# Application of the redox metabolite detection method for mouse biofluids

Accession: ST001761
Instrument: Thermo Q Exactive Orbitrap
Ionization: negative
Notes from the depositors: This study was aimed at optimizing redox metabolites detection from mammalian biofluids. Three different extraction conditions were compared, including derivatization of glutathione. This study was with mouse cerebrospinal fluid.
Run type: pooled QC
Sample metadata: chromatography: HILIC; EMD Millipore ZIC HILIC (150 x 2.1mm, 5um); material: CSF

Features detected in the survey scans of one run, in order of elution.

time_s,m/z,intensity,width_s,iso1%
166,384.963,2.0e4,12,-
166,126.012,1.8e4,8,-
168,171.999,5.1e4,14,-
168,169.087,3.3e4,17,-
168,213.015,2.1e4,24,-
168,192.103,1.8e4,12,-
168,183.139,1.7e4,23,-
169,397.947,6.1e4,16,18
169,147.020,1.2e5,51,-
169,83.014,4.3e4,26,-
169,309.280,3.2e4,8,32
169,103.040,2.6e4,71,-
169,171.005,1.9e4,6,-
169,250.948,1.6e4,3,-
169,166.044,1.6e4,15,-
171,125.036,5.2e4,14,-
171,213.150,2.4e4,26,-
171,144.976,2.4e4,50,-
171,235.134,1.9e4,3,-
171,138.056,1.9e4,26,-
171,153.056,1.6e4,9,-
171,426.860,1.6e4,6,-
171,105.989,1.6e4,11,-
172,94.984,2.7e4,29,-
172,295.207,2.0e4,6,-
172,197.958,1.7e4,44,-
174,154.963,2.9e4,6,-
174,257.925,2.4e4,6,-
174,170.082,1.9e4,15,-
174,98.001,1.8e4,6,-
175,223.985,4.0e4,25,-
175,159.066,3.1e4,45,-
175,313.165,2.3e4,31,-
175,136.974,2.2e4,8,-
175,236.096,2.0e4,6,-
175,285.271,1.7e4,6,-
175,275.980,1.6e4,6,-
177,366.970,3.2e4,13,-
177,94.978,2.1e4,6,-
177,212.075,1.8e4,17,-
